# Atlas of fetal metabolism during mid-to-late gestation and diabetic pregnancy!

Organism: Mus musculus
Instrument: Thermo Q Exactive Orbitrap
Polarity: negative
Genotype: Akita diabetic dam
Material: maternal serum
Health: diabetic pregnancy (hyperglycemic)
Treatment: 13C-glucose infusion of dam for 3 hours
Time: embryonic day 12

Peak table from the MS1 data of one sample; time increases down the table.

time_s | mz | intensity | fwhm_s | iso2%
913 | 406.9005 | 1.6e5 | 123 | -
913 | 206.0453 | 1.1e5 | 203 | -
913 | 183.0288 | 9.4e4 | 56 | -
913 | 154.9457 | 7.3e4 | 130 | -
913 | 182.9947 | 2.4e4 | 21 | -
913 | 252.9433 | 2.4e4 | 127 | -
913 | 184.8949 | 2.2e4 | 60 | -
913 | 270.8920 | 2.2e4 | 123 | -
913 | 234.9311 | 1.9e4 | 182 | -
913 | 354.9021 | 1.9e4 | 98 | -
913 | 372.9131 | 1.7e4 | 98 | -
916 | 250.9465 | 3.3e5 | 147 | -
916 | 392.8615 | 8.0e4 | 102 | -
916 | 276.9249 | 1.7e4 | 81 | -
920 | 154.9581 | 6.2e4 | 144 | -
920 | 170.9953 | 6.1e4 | 270 | -
920 | 436.8246 | 3.0e4 | 133 | -
920 | 184.9906 | 1.9e4 | 21 | -
920 | 330.8582 | 1.8e4 | 126 | -
920 | 536.7806 | 1.6e4 | 105 | -
920 | 292.9151 | 1.4e4 | 91 | -
923 | 332.8948 | 7.5e4 | 123 | -
923 | 414.8431 | 7.1e4 | 116 | -
923 | 330.9205 | 2.8e4 | 109 | -
923 | 250.1436 | 1.8e4 | 326 | -
923 | 456.8244 | 1.5e4 | 109 | -
923 | 220.8857 | 1.4e4 | 130 | -
927 | 254.9179 | 2.3e5 | 130 | -
927 | 370.8504 | 2.1e4 | 126 | -
927 | 232.9483 | 1.5e4 | 88 | -
927 | 258.9023 | 1.5e4 | 172 | -
934 | 94.9914 | 5.1e5 | 28 | -
934 | 336.8666 | 6.4e4 | 133 | -
934 | 254.9302 | 1.7e4 | 85 | -
937 | 354.8769 | 1.1e5 | 123 | -
937 | 498.8246 | 2.8e4 | 102 | -
937 | 255.9175 | 2.5e4 | 126 | -
941 | 520.8066 | 3.6e4 | 91 | -
941 | 185.0285 | 1.7e4 | 28 | -
941 | 415.8430 | 1.6e4 | 109 | -
944 | 182.9373 | 9.5e4 | 35 | -
944 | 377.8580 | 1.4e4 | 105 | -
948 | 183.0273 | 8.9e4 | 18 | -
948 | 316.0434 | 2.0e4 | 176 | -
948 | 256.9146 | 1.7e4 | 126 | -
951 | 182.9300 | 7.0e4 | 60 | -
951 | 272.0176 | 3.7e4 | 189 | -
951 | 240.8885 | 2.1e4 | 196 | -
951 | 94.9696 | 1.8e4 | 39 | -
951 | 392.8331 | 1.6e4 | 95 | -
955 | 158.9424 | 9.7e4 | 206 | -
955 | 376.8587 | 8.9e4 | 70 | -
955 | 342.8713 | 3.9e4 | 39 | -
955 | 420.8502 | 2.3e4 | 130 | -
955 | 356.8651 | 1.7e4 | 126 | -
958 | 224.9144 | 1.1e5 | 137 | -
958 | 312.0099 | 7.8e4 | 85 | -
958 | 290.0281 | 5.4e4 | 140 | -
958 | 72.9682 | 2.7e4 | 213 | -
958 | 386.8453 | 1.9e4 | 49 | -
958 | 542.7879 | 1.9e4 | 39 | -
958 | 312.8821 | 1.6e4 | 39 | -
958 | 355.9993 | 1.5e4 | 74 | -
962 | 94.9914 | 5.2e5 | 45 | -
962 | 194.9508 | 1.5e5 | 123 | -
962 | 294.9102 | 6.0e4 | 74 | -
962 | 460.8405 | 4.1e4 | 42 | -
962 | 276.9001 | 4.0e4 | 60 | -
962 | 343.8687 | 2.9e4 | 35 | -
962 | 280.8811 | 1.9e4 | 63 | -
962 | 476.8154 | 1.7e4 | 53 | -
962 | 206.9097 | 1.6e4 | 56 | -
962 | 326.8501 | 1.6e4 | 35 | -
962 | 526.8129 | 1.6e4 | 42 | -
962 | 260.8787 | 1.4e4 | 60 | -
965 | 204.9118 | 2.4e5 | 60 | -
965 | 244.9046 | 1.9e5 | 46 | -
965 | 183.0292 | 7.7e4 | 31 | -
965 | 182.9559 | 7.3e4 | 21 | -
965 | 234.9436 | 6.2e4 | 53 | -
965 | 323.8727 | 4.1e4 | 28 | -
965 | 260.9221 | 3.1e4 | 42 | -
965 | 320.8896 | 2.9e4 | 39 | -
965 | 442.8295 | 2.6e4 | 42 | -
965 | 200.9403 | 2.6e4 | 226 | -
965 | 290.8868 | 2.5e4 | 32 | -
965 | 176.9403 | 2.5e4 | 67 | -
965 | 365.8634 | 2.2e4 | 28 | -
965 | 156.9503 | 1.7e4 | 133 | -
969 | 310.8763 | 1.8e5 | 35 | -
969 | 264.9073 | 8.0e4 | 46 | -
969 | 377.9812 | 5.3e4 | 66 | -
969 | 482.8215 | 4.3e4 | 28 | -
969 | 288.8944 | 3.8e4 | 42 | -
969 | 426.8536 | 3.7e4 | 35 | -
969 | 316.8918 | 2.9e4 | 39 | -
969 | 382.8636 | 2.5e4 | 28 | -
969 | 385.8603 | 2.4e4 | 21 | -
969 | 437.8230 | 2.0e4 | 25 | -
969 | 114.9500 | 1.9e4 | 227 | -
969 | 344.8634 | 1.7e4 | 17 | -
969 | 386.8607 | 1.7e4 | 46 | -
969 | 394.8581 | 1.5e4 | 112 | -
972 | 350.8685 | 1.4e5 | 28 | -
972 | 370.8708 | 6.2e4 | 24 | -
972 | 300.9153 | 5.4e4 | 35 | -
972 | 448.8347 | 4.8e4 | 17 | -
972 | 330.8788 | 4.4e4 | 35 | -
972 | 368.8660 | 4.2e4 | 14 | -
972 | 160.9477 | 4.1e4 | 99 | -
972 | 429.8355 | 4.1e4 | 17 | -
972 | 434.8535 | 3.4e4 | 14 | -
972 | 454.8374 | 3.0e4 | 14 | -
972 | 417.9735 | 2.7e4 | 35 | -
972 | 450.8284 | 1.9e4 | 24 | -
972 | 304.8997 | 1.8e4 | 31 | -
972 | 348.8710 | 1.8e4 | 21 | -
976 | 373.8830 | 9.7e4 | 21 | -
976 | 456.8323 | 6.9e4 | 11 | -
976 | 436.8423 | 5.7e4 | 14 | -
976 | 522.8029 | 4.7e4 | 14 | -
976 | 101.9792 | 3.9e4 | 21 | -
976 | 540.8172 | 3.7e4 | 11 | -
976 | 432.8562 | 3.2e4 | 21 | -
976 | 182.9791 | 3.1e4 | 24 | -
976 | 184.9515 | 2.8e4 | 98 | -
976 | 461.8368 | 2.1e4 | 17 | -
976 | 500.8223 | 2.1e4 | 25 | -
979 | 478.8552 | 4.5e4 | 20 | -
979 | 406.8683 | 3.1e4 | 14 | -
983 | 182.9904 | 1.0e5 | 147 | -
983 | 182.8976 | 9.4e4 | 20 | -
983 | 182.9550 | 8.3e4 | 66 | -
983 | 182.9447 | 3.7e4 | 14 | -
986 | 754.0781 | 1.7e5 | 29 | -
986 | 134.9838 | 1.7e5 | 30 | -
986 | 732.0881 | 1.6e5 | 26 | -
986 | 100.9797 | 8.9e4 | 17 | -
989 | 789.3995 | 2.0e5 | 26 | -
989 | 160.9632 | 8.2e4 | 17 | -
989 | 727.7754 | 3.8e4 | 13 | -
993 | 82.9730 | 5.4e5 | 10 | -
993 | 100.9952 | 5.0e5 | 36 | -
993 | 200.9558 | 3.0e5 | 39 | -
993 | 166.9782 | 2.3e5 | 32 | -
993 | 683.4356 | 2.1e5 | 29 | -
993 | 140.9940 | 1.8e5 | 32 | -
993 | 184.9922 | 1.7e5 | 26 | -
993 | 895.3654 | 1.5e5 | 20 | -
996 | 100.9566 | 4.8e5 | 22 | -
996 | 122.9475 | 2.9e5 | 19 | -
996 | 122.9843 | 2.6e5 | 29 | -
996 | 188.9731 | 2.4e5 | 25 | -
996 | 188.9029 | 2.4e5 | 25 | -
996 | 166.9481 | 2.2e5 | 22 | -
996 | 372.8913 | 2.1e5 | 19 | -
996 | 228.8817 | 2.1e5 | 13 | -
996 | 228.9769 | 2.0e5 | 22 | -
996 | 100.9697 | 1.8e5 | 22 | -
996 | 767.4096 | 1.4e5 | 26 | -
996 | 99.0410 | 1.1e5 | 32 | -
996 | 860.0420 | 1.1e5 | 23 | -
996 | 769.7667 | 9.6e4 | 16 | -
996 | 158.9425 | 9.0e4 | 10 | -
996 | 366.8824 | 8.9e4 | 13 | -
999 | 228.9657 | 5.3e5 | 19 | -
999 | 791.7346 | 4.8e5 | 26 | -
999 | 294.8848 | 4.5e5 | 22 | -
999 | 270.9412 | 4.3e5 | 22 | -
999 | 122.9695 | 4.2e5 | 26 | -
999 | 462.8659 | 4.0e5 | 19 | -
999 | 294.7674 | 3.6e5 | 19 | -
999 | 310.9335 | 3.5e5 | 16 | -
999 | 696.7746 | 3.5e5 | 16 | -
999 | 100.9938 | 3.3e5 | 19 | -
999 | 228.9562 | 3.3e5 | 22 | -
999 | 294.8883 | 3.3e5 | 16 | -
999 | 760.7502 | 3.0e5 | 13 | -
999 | 190.9534 | 2.9e5 | 22 | -
999 | 150.9608 | 2.8e5 | 25 | -
999 | 270.9776 | 2.8e5 | 22 | -
999 | 897.7019 | 2.8e5 | 19 | -
999 | 666.2770 | 2.8e5 | 19 | -
999 | 334.7298 | 2.7e5 | 16 | -
999 | 376.9046 | 2.6e5 | 19 | -
999 | 140.9579 | 2.6e5 | 22 | -
999 | 166.8976 | 2.5e5 | 25 | -
999 | 140.9314 | 2.3e5 | 25 | -
999 | 400.6509 | 2.3e5 | 19 | -
999 | 206.8685 | 2.2e5 | 19 | -
999 | 184.9393 | 2.2e5 | 22 | -
999 | 134.9714 | 2.0e5 | 25 | -
999 | 580.3098 | 2.0e5 | 19 | -
999 | 323.9037 | 2.0e5 | 12 | -
999 | 400.9463 | 1.9e5 | 16 | -
999 | 206.9383 | 1.9e5 | 22 | -
999 | 202.9511 | 1.9e5 | 22 | -
999 | 188.9239 | 1.8e5 | 29 | -
999 | 813.7298 | 1.8e5 | 19 | -
999 | 674.7934 | 1.8e5 | 22 | -
